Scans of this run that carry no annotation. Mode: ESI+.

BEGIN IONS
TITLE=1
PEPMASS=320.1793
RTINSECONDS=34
86.0950 271
101.0692 104
140.0688 58
143.1214 100
147.0707 58
170.0196 56
181.1019 75
186.0602 83
187.1439 999
188.1486 81
201.1243 56
212.1541 69
215.1387 968
216.0034 75
216.1382 94
217.1527 69
223.1084 63
229.1192 58
242.1659 60
262.2131 61
267.1378 65
276.1165 63
296.8646 58
302.1772 150
304.0732 63
308.9493 56
318.1620 85
318.2348 77
END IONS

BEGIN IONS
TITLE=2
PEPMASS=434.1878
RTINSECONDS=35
138.1160 62
144.1049 106
159.0580 83
186.1135 86
218.9746 78
228.1721 78
234.0738 70
249.0777 78
254.0982 67
264.1115 93
266.0974 73
268.1865 83
299.1468 86
306.8834 132
315.1070 65
318.0490 70
323.1649 65
325.9181 65
328.9861 80
337.0817 83
360.1058 78
368.2195 122
392.1788 148
406.0486 78
416.1835 125
426.6516 119
431.2618 75
434.1882 999
END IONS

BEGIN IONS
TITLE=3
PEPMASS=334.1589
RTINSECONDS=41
86.0839 87
120.0794 230
121.0835 96
135.1157 105
150.0658 143
166.0823 211
171.0709 93
173.1301 999
174.1261 146
187.1422 112
189.0372 149
200.0925 105
201.1236 292
217.0746 78
219.0665 102
233.1080 118
235.0438 90
247.1107 127
248.1386 99
263.0009 78
275.1084 84
290.1394 81
294.9033 102
300.1366 84
332.0849 133
332.1608 136
332.2476 81
334.1614 146
END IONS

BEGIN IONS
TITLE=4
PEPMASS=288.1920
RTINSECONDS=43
95.0835 37
97.0713 26
111.0707 35
141.0651 45
165.0328 36
171.1473 810
172.1525 55
189.1246 234
190.1275 52
191.1349 42
191.7812 27
192.8654 30
199.1440 999
200.1483 89
209.9790 37
212.0958 60
219.0162 29
219.9981 49
228.0970 31
231.0956 31
235.0606 39
244.0002 41
244.1050 27
251.0801 49
255.0391 31
269.0597 44
272.1010 56
288.1893 340
END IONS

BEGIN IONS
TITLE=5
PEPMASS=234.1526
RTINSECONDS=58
86.0962 542
101.0709 474
130.0849 356
132.1016 728
141.1369 389
145.0291 508
146.9966 474
155.9709 288
187.1447 999
207.0207 508
213.9282 525
215.1326 609
216.1259 711
217.9389 677
218.0568 491
222.9404 389
229.9639 288
234.1519 372
END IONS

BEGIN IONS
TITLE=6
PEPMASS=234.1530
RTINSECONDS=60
83.0593 184
86.0935 418
112.0860 156
132.1035 999
138.9622 163
169.1324 191
186.9220 234
187.1452 687
198.0441 255
208.1208 177
211.9204 198
215.0864 170
215.1369 454
232.0600 255
END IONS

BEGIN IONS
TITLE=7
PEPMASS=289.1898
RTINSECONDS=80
86.0977 115
131.0827 100
132.0944 112
159.0788 290
185.1634 999
189.1269 184
190.1243 78
206.9521 115
211.1522 100
213.1618 756
225.0663 128
242.9134 100
256.1276 75
260.9966 97
261.0489 75
271.1873 62
289.1879 91
END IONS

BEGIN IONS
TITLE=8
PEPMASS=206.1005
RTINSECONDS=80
105.0668 16
110.0724 15
115.0519 18
116.0482 14
117.0601 28
118.0699 54
121.1022 16
125.0815 11
130.0670 15
131.0544 13
132.0783 26
143.0721 53
144.0810 33
146.0600 255
147.0648 19
149.0573 18
159.0903 68
160.0916 18
168.1216 14
168.9891 18
175.0952 55
176.0882 10
179.0636 11
182.0314 19
186.0050 10
188.0704 999
189.0730 224
END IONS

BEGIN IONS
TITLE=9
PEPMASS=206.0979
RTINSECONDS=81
77.0417 11
91.0510 12
115.0527 25
117.0582 34
118.0662 169
119.0596 15
129.1002 12
130.0628 23
130.0876 13
132.0352 11
132.0810 41
132.9725 19
142.0638 41
143.0738 29
144.0813 123
146.0602 314
147.0602 26
159.0925 62
166.0070 15
170.0576 42
171.0663 15
171.0961 13
187.1077 17
187.8863 12
187.9925 14
188.0706 999
189.0709 70
206.0997 33
END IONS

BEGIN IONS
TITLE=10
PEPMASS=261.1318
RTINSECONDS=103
84.0462 53
84.0793 27
86.0967 49
99.1153 40
127.0668 24
132.1072 46
137.0001 32
152.1069 28
193.0165 24
198.1104 29
233.0621 31
241.1057 29
243.1235 19
246.0530 24
246.1062 37
248.0525 23
251.0866 20
257.0301 34
261.1289 999
END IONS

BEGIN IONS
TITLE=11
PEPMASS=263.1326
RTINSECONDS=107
84.9596 20
113.1100 36
130.0536 24
132.0753 24
142.0547 33
144.0785 84
159.0925 53
170.0598 56
203.0688 34
226.9590 43
245.0914 224
245.1560 48
261.0906 24
261.1302 999
263.1357 407
END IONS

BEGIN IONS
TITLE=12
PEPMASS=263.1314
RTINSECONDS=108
89.0580 31
95.0853 22
98.9746 27
108.9484 30
116.0460 38
130.0655 42
130.0867 33
132.0818 26
144.0772 72
146.8475 19
155.0561 21
156.0763 42
158.0288 35
159.0934 66
163.0740 20
170.0628 22
171.0693 45
187.0460 29
195.0729 39
202.0952 24
203.0323 39
239.0203 22
240.1651 32
241.0597 22
245.0898 88
246.0987 24
261.1313 999
263.1342 529
END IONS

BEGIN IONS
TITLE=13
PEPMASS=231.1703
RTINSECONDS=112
86.0952 284
87.0987 149
110.0716 47
116.0700 365
117.0716 209
129.0568 58
132.0788 41
132.1014 390
133.1043 61
169.0833 52
183.0626 54
185.1689 65
188.0681 49
207.1052 31
210.9253 50
212.1314 36
223.1093 85
229.1264 50
231.1717 999
END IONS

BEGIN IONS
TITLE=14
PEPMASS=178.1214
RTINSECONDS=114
84.0789 166
119.0284 61
119.0519 88
131.0274 77
136.9029 80
150.0132 43
167.8180 59
178.1207 999
END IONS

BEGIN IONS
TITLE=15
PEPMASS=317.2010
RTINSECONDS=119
87.0203 85
87.0425 840
88.0417 143
128.0717 66
131.0683 119
133.0652 116
141.0685 98
157.0845 169
175.0941 928
176.0995 174
187.0528 79
191.1120 77
193.1095 98
209.0877 79
217.0246 90
219.0718 74
219.1271 145
241.0314 116
248.9019 66
257.1346 90
263.1505 999
265.1519 85
274.9071 82
276.0834 77
280.1820 82
281.1586 211
303.1414 140
315.2153 71
END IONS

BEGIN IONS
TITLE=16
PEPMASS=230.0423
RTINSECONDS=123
83.0196 81
87.0418 65
116.0692 55
117.0671 52
130.0833 131
137.0654 78
149.0787 47
156.1027 78
159.0927 47
159.9693 120
166.1184 89
167.0704 52
182.0941 102
185.0558 73
197.1134 97
207.1319 89
211.0430 52
230.0426 999
END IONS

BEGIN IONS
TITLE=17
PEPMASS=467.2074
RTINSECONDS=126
115.0371 34
153.0898 24
223.0880 35
227.0945 23
230.0382 36
255.0868 36
267.0503 27
272.0645 22
292.0786 29
305.1519 190
308.1665 23
309.0699 28
339.1903 23
348.1609 31
367.1443 31
369.1086 27
371.1678 24
395.2216 31
421.1970 27
427.8638 36
429.0665 27
430.9769 25
442.0544 24
451.0949 28
451.1971 23
464.2160 27
465.1358 82
467.2074 999
END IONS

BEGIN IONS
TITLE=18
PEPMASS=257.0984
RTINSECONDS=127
86.0909 39
89.0585 65
175.9879 37
203.1479 43
206.1135 51
209.0190 29
217.0506 49
228.0523 34
231.0639 36
238.0007 31
239.1172 43
239.1451 136
239.1740 31
243.0870 32
251.1164 53
257.0982 999
END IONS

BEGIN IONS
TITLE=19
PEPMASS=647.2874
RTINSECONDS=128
162.0978 107
173.1140 101
195.0976 92
201.1240 370
231.0988 549
231.7704 95
232.0989 146
278.8152 98
283.1248 131
286.1100 167
305.1570 999
332.1013 140
332.1453 155
363.1310 125
367.1290 107
399.1921 137
417.2005 182
418.1848 92
431.0389 98
493.8806 101
507.1786 101
565.9468 95
629.2900 95
632.2858 89
644.0067 110
645.2753 98
645.3544 104
647.2965 447
END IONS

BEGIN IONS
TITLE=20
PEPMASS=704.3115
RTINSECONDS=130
86.0974 268
167.0829 62
171.0746 84
173.0508 94
231.0956 414
232.0966 64
298.1430 150
318.0992 71
327.1599 92
328.1003 64
332.1439 146
355.1594 139
361.1321 174
367.1602 64
383.1510 88
411.1854 126
446.2229 64
456.2131 163
457.2156 126
462.2461 75
474.2214 394
475.2101 122
535.6902 64
551.0037 69
668.2859 86
686.2918 97
701.3004 69
704.3113 999
END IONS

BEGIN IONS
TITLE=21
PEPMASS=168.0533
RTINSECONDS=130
84.9574 170
102.9686 33
114.9714 36
125.9840 31
126.0461 189
129.0289 43
139.0523 68
143.9985 31
144.1003 53
144.1599 31
144.9917 31
146.0447 99
151.0910 44
155.0455 47
162.0056 67
168.0543 999
END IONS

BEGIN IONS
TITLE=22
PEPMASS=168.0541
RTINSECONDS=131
102.9665 89
114.9654 45
126.0421 171
139.0222 44
139.0531 146
143.9954 50
144.9949 45
146.0395 105
148.0547 134
149.0227 40
150.0270 37
151.1019 42
155.0437 87
160.0366 35
160.9840 27
162.0066 38
165.0302 33
168.0534 999
END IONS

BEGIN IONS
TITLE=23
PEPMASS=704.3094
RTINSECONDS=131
86.0974 240
121.1054 214
143.0905 266
201.1199 298
229.0633 188
230.1105 208
231.0897 324
232.1012 253
246.0148 240
258.9572 208
271.1059 259
274.1002 195
282.0837 259
285.0684 208
286.1377 421
310.1399 279
342.1637 240
343.1181 220
356.1353 220
415.1313 201
424.0908 240
424.1825 195
429.1936 272
448.2412 285
456.2000 370
474.2188 999
598.5551 220
643.9930 201
END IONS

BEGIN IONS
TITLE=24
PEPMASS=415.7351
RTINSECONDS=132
86.0958 230
129.1015 272
136.0466 94
157.0959 264
177.9753 79
185.0916 130
185.1639 999
186.1677 104
187.1673 108
197.0089 87
201.1281 98
213.1601 948
214.1648 91
219.1124 83
226.1189 115
248.1579 142
275.1379 96
284.1173 79
300.1875 351
310.1160 87
326.1045 81
366.2022 106
372.1518 98
374.9216 83
406.7276 466
407.2337 134
412.2234 159
415.7353 527
END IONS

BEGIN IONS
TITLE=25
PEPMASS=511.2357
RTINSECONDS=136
130.0818 20
186.1149 25
204.0942 26
228.1329 21
251.2240 29
256.9892 20
347.9822 24
348.7316 22
349.1796 124
351.1909 26
360.0334 25
398.8528 22
399.1949 22
407.7260 22
419.1241 22
420.2318 22
426.0702 22
433.0788 22
456.2191 53
482.6684 21
483.4360 31
491.1774 37
493.2055 23
508.2689 38
509.1722 164
509.2139 66
509.2802 22
511.2355 999
END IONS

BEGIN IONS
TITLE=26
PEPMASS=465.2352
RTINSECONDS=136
120.0794 188
185.0897 60
197.1996 75
199.1096 141
200.1081 66
203.1021 190
204.1068 66
217.1202 62
221.1182 130
231.1078 71
245.1276 86
290.1093 83
307.1885 101
318.1631 135
321.1744 60
378.1537 64
388.2589 133
405.1797 86
423.7970 64
426.1442 64
437.6844 64
445.2107 60
448.3450 60
462.1379 85
462.7341 94
463.2294 60
463.7314 68
465.2371 999
END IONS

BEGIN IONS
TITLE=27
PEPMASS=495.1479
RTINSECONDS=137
135.1125 43
136.0850 48
166.0477 67
175.0584 67
176.0692 43
185.1559 57
191.0398 42
191.0750 48
201.0498 48
214.1559 65
240.0919 50
261.0486 45
302.0726 45
358.8829 50
375.1201 52
375.1971 190
376.2038 90
383.1369 52
396.0974 67
405.9541 58
421.0920 52
443.4142 48
447.1047 57
464.1187 48
472.6765 47
474.2169 43
493.2787 60
495.1483 999
END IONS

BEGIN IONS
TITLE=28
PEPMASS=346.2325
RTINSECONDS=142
89.0590 356
90.0630 20
133.0850 355
134.0881 42
177.1114 159
178.1143 21
186.1203 12
221.1387 41
239.1499 30
283.1726 24
327.1339 13
327.2003 999
328.2040 280
329.2057 60
344.2281 48
END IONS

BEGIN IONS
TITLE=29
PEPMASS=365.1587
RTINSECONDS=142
223.1562 18
251.1508 15
305.1562 115
363.1622 999
365.1620 52
END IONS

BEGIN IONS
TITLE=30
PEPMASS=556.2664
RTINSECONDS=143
116.0684 58
120.0622 81
163.0356 56
172.1142 71
178.0860 62
200.0772 58
207.1133 116
213.1357 62
266.0792 58
277.1294 73
284.0710 77
295.0803 87
318.1723 101
319.1730 274
320.1743 64
325.1071 60
374.2322 73
393.2115 802
394.2133 108
395.0456 68
475.1848 73
537.2684 87
543.0967 71
553.0231 77
553.1570 91
553.1909 182
554.1980 180
556.2630 999
END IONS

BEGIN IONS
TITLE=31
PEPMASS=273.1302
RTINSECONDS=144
82.0277 41
86.0960 72
98.0570 48
123.1163 61
133.0675 34
146.0612 27
146.1195 58
147.1163 29
160.0992 67
173.0978 51
177.1229 29
195.1044 61
198.0911 53
203.9723 51
211.0279 32
213.0781 73
213.1390 39
220.0356 53
223.0554 50
226.1495 53
245.0457 34
246.2223 39
247.0272 32
252.0691 41
254.1312 39
255.9706 79
256.2633 29
273.1284 999
END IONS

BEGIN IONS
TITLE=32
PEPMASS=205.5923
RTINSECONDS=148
119.0507 40
126.0454 116
135.0496 67
139.0558 176
140.0516 66
145.0138 95
147.0592 40
148.0569 378
149.0116 47
152.0544 60
156.0037 48
160.0560 40
161.0649 999
162.0667 105
163.0293 204
165.0295 55
174.0699 52
181.0377 195
183.0769 956
184.0784 60
187.0850 52
189.0428 347
END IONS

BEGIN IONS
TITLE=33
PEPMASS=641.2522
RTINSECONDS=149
89.0585 124
133.0846 246
134.0862 25
156.0091 154
177.1105 143
195.1257 11
221.1380 39
225.1289 11
229.0678 16
234.1359 11
249.1254 11
271.0288 107
272.0407 35
273.0382 20
274.0327 14
311.3516 14
318.1590 21
327.1977 13
351.1559 13
368.2001 12
371.1430 22
371.2261 999
372.2272 174
373.2210 12
389.0340 13
541.1138 12
597.0109 13
625.3000 12
END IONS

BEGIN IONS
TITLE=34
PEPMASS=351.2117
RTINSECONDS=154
86.0962 349
87.0445 29
118.0772 24
120.0795 999
121.0818 115
126.0904 24
130.0600 22
139.0420 27
159.1047 24
164.0702 22
178.0908 22
182.0824 24
183.1125 22
203.1392 225
204.1389 44
207.1145 23
222.1110 39
233.1643 557
234.1647 151
235.1063 21
249.0887 24
261.1615 385
262.1588 80
263.1395 22
278.1098 31
319.1570 25
349.1204 25
351.2137 43
END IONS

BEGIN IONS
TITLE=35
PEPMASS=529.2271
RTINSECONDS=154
86.1007 87
120.0803 999
142.0545 157
171.0747 108
179.0485 87
185.1319 87
189.9976 87
201.1034 111
204.1283 87
215.1431 87
217.0829 168
233.8910 89
235.0930 265
246.1103 84
249.1313 116
260.1765 89
267.1485 468
288.1221 84
295.1432 531
312.0515 84
397.1932 144
418.6683 108
424.1860 195
460.2097 87
469.1914 84
527.1269 111
527.2136 111
529.2269 566
END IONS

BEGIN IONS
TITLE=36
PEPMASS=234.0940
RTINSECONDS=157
117.0637 73
131.9720 76
139.0526 235
145.0165 73
148.0580 93
149.1356 98
151.0248 63
161.0663 227
171.1495 81
174.0745 63
177.0581 106
179.2109 63
181.0376 53
181.0727 141
183.0801 207
187.0220 55
189.0513 119
189.0890 58
190.0666 53
191.1622 101
193.0522 63
199.1260 40
204.0688 146
205.0920 235
213.0803 78
234.0919 999
END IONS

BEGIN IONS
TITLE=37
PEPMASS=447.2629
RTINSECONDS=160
87.0461 98
89.0569 126
103.0367 648
121.1013 50
133.0857 181
164.0505 56
177.1134 105
189.0273 47
203.1370 50
219.1154 48
227.1739 85
235.0799 50
235.1202 161
246.9792 50
279.1426 57
326.2524 54
345.1288 70
357.2191 67
390.6849 65
393.1442 68
393.1960 65
429.2337 999
430.2323 298
432.5264 54
439.7491 50
445.2190 84
445.2784 76
447.2627 60
END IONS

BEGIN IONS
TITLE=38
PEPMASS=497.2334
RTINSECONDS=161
86.0927 16
137.9933 20
177.0791 16
210.1118 18
220.1147 20
225.0968 22
229.0501 16
231.0657 16
243.0871 16
249.1192 16
274.2489 16
280.1059 16
281.1324 17
305.0303 16
311.1369 20
333.1896 22
372.8898 16
375.6707 19
379.1216 16
392.1175 25
437.3173 19
464.0301 20
466.2755 37
476.4885 16
495.1603 25
495.2403 625
495.2959 62
497.2349 999
END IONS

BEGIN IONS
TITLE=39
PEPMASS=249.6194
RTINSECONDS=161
126.0445 85
139.0525 94
145.0196 160
148.0560 104
152.8660 69
157.0398 58
159.0277 69
161.0653 309
163.0307 309
174.0754 83
177.0475 53
183.0779 323
185.0755 58
189.0392 64
191.0474 53
193.0459 86
196.0877 101
201.8888 50
205.0369 94
205.0895 402
205.1908 56
207.0529 474
207.1427 50
208.0532 56
218.0976 88
227.1041 999
229.0965 64
233.0667 203
END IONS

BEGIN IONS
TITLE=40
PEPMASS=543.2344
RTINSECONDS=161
133.0773 48
154.1301 38
177.0605 48
189.0346 46
207.0536 53
233.0681 159
251.0857 125
277.0981 240
303.1111 52
318.1743 42
321.1158 65
322.1559 38
338.1289 38
364.0859 44
409.1764 84
424.1609 43
428.0980 38
453.2047 63
497.2277 999
498.2317 214
499.2348 75
522.9229 43
523.2758 67
537.7686 48
540.1693 49
541.2107 38
541.2834 128
543.2344 77
END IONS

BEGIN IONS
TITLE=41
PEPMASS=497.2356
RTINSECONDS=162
82.0723 10
153.0533 11
261.1337 11
268.9814 11
275.8159 11
306.1916 15
312.1098 12
319.0442 10
319.1368 23
355.0480 11
363.1613 10
379.1207 16
393.1999 15
411.0942 12
432.4637 15
437.1139 12
437.1664 12
461.5602 10
493.2947 12
494.2927 20
495.2418 951
497.2351 999
END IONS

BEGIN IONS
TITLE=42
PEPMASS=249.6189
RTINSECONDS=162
89.0576 86
139.0509 242
143.0009 56
145.0172 158
148.0575 45
152.0584 62
160.0569 41
161.0663 414
163.0258 222
174.0728 174
177.0394 44
181.0394 104
183.0782 410
189.0426 181
190.1897 52
194.2226 77
197.1833 40
198.1524 89
201.0288 40
204.9992 40
205.0913 355
207.0571 437
227.1029 999
228.1197 64
229.0993 56
231.0448 46
233.0704 168
234.0660 57
END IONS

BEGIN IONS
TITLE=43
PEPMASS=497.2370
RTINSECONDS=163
437.2354 84
438.2401 22
495.2409 999
497.2385 174
END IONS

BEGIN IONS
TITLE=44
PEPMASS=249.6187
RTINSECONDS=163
83.0594 85
84.0321 89
96.0465 65
116.9859 64
126.0435 115
139.0551 179
140.0441 75
143.9442 79
145.0171 181
148.0572 75
152.0321 60
152.0611 60
161.0646 321
163.0260 125
174.0729 100
181.0401 83
183.0783 395
189.0450 214
196.0837 129
204.0815 62
205.0897 460
207.0539 553
218.0740 71
218.1028 94
225.0684 110
227.1029 999
233.0684 133
247.0472 75
END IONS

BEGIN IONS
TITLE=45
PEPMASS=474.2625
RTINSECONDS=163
87.0434 22
89.0589 345
90.0620 11
103.0383 36
131.0691 15
133.0851 374
134.0885 16
175.0957 20
177.1113 191
191.0869 10
221.1377 72
265.1660 28
283.1754 18
309.1906 20
327.1985 14
353.2136 11
371.2287 30
415.2546 28
441.2726 10
459.2797 999
460.2847 139
474.2643 12
END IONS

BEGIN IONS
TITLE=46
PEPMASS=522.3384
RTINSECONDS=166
87.0434 34
89.0589 409
90.0629 20
131.0704 19
133.0854 457
134.0885 33
175.0958 14
177.1114 207
178.1137 17
221.1380 67
265.1635 30
283.1748 14
309.1894 23
327.2012 14
353.2177 15
371.2268 13
397.2438 12
415.2555 21
459.2809 31
503.3065 999
504.3095 212
505.3131 55
520.3329 948
522.3380 48
END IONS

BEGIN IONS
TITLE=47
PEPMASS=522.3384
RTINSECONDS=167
87.0434 28
89.0589 391
90.0623 14
131.0700 21
133.0853 428
134.0886 25
175.0960 17
177.1111 210
178.1150 17
221.1376 69
239.1486 10
265.1629 42
283.1766 15
309.1902 34
327.1994 16
353.2162 17
371.2275 14
397.2433 11
415.2534 23
459.2789 27
503.3060 999
504.3097 220
505.3114 53
520.3326 917
522.3381 54
END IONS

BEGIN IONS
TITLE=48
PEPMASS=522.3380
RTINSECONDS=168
87.0433 28
89.0589 388
90.0623 13
131.0695 16
133.0851 424
134.0887 25
175.0965 16
177.1115 210
178.1149 17
221.1386 61
265.1637 32
283.1756 16
309.1900 29
327.2020 14
353.2155 15
371.2272 16
397.2442 11
415.2523 25
459.2795 25
503.3064 999
504.3095 232
505.3118 50
520.3327 946
522.3357 52
END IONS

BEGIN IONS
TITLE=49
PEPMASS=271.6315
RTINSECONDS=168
129.0875 69
139.1833 59
145.0178 147
161.0630 126
163.0278 226
163.0592 122
174.0752 128
181.0361 144
182.0686 56
183.0804 254
184.0584 76
189.0413 170
196.0840 226
197.0871 58
204.0870 67
205.0927 254
207.0542 312
218.0963 179
225.0657 165
227.1047 317
228.1004 75
233.0674 162
249.1191 999
251.0782 440
253.7353 75
259.0866 120
268.8222 75
270.0844 66
END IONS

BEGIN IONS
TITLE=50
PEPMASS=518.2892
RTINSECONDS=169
87.0428 38
89.0589 346
90.0631 16
103.0372 46
131.0701 24
133.0852 356
134.0874 18
175.0943 16
177.1117 178
178.1149 17
191.0907 11
221.1377 54
235.1191 12
239.1499 11
265.1635 29
283.1752 13
309.1892 18
327.2021 18
353.2134 15
415.2568 19
459.2835 23
503.3058 999
504.3090 172
505.3098 11
518.2914 17
END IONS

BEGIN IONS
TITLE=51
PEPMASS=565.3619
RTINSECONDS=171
87.0434 33
89.0588 545
90.0617 30
131.0691 37
133.0847 580
134.0877 32
175.0956 19
177.1110 189
178.1170 17
219.1174 13
221.1377 71
265.1657 40
283.1778 21
309.1862 20
327.2015 26
353.2231 13
371.2283 11
397.2389 15
415.2486 12
441.2670 12
459.2829 22
503.3058 19
547.3328 999
548.3365 287
549.3363 63
550.3359 12
565.3605 476
END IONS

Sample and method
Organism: Homo sapiens
Acquired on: maXis
Study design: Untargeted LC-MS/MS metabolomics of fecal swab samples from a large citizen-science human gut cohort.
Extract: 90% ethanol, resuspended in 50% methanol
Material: feces
Clinical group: healthy
Title: AmericanGut3K dataset
Accession: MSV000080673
